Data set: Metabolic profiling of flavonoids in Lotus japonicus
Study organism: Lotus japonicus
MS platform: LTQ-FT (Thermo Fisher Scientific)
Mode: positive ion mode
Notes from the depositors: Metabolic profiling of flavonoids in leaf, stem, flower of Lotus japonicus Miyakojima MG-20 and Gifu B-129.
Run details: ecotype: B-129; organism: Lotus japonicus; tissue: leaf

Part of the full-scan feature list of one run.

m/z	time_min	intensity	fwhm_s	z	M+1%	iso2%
1187.4445	36.82	1.7e4	11	-	-	-
601.1527	36.85	9.9e4	26	-	-	-
618.6587	36.85	4.5e4	9	2	39	-
1211.2535	36.85	3.5e4	10	1	44	-
746.1894	36.85	1.7e4	7	2	46	-
1139.6104	36.86	3.7e4	5	-	-	-
889.5320	36.86	2.4e4	8	-	-	-
628.2602	36.86	1.7e4	7	-	-	-
249.2059	36.86	3.5e4	6	-	-	-
821.5697	36.86	3.0e4	8	-	-	-
271.1878	36.86	3.0e4	8	-	-	-
615.1682	36.86	1.9e4	8	-	-	-
266.2323	36.88	3.2e4	3	1	18	-
575.1758	36.88	1.8e4	9	-	-	-
821.3387	36.89	9.2e4	6	-	-	-
610.2135	36.89	5.9e4	9	-	-	-
762.8154	36.89	4.2e4	4	-	-	-
949.2604	36.89	3.6e4	11	1	52	-
711.7608	36.92	1.6e4	4	-	-	-
271.1878	36.94	3.1e4	14	-	-	-
878.9401	36.95	3.8e4	5	-	-	-
379.0393	36.96	2.4e4	3	-	-	-
879.1077	36.97	2.0e4	4	-	-	-
207.1601	36.98	9.7e4	3	-	-	-
762.5998	36.98	5.0e4	3	-	-	-
762.6718	36.99	3.7e4	10	-	-	-
703.5555	36.99	2.2e4	7	-	-	-
605.1864	36.99	1.8e4	9	-	-	-
266.2324	37.00	3.6e4	7	-	-	-
640.2234	37.00	3.4e4	14	1	35	-
753.8801	37.00	2.1e4	4	-	-	-
609.1812	37.00	1.7e4	8	-	-	-
958.9358	37.00	1.6e4	5	-	-	-
711.9590	37.01	5.4e4	3	-	-	-
249.2059	37.02	4.3e4	11	-	-	-
811.5648	37.03	4.2e4	3	-	-	-
821.3381	37.03	3.3e4	4	-	-	-
703.4880	37.03	2.3e4	8	-	-	-
703.3570	37.04	8.8e4	2	-	-	-
540.6117	37.04	4.2e4	3	-	-	-
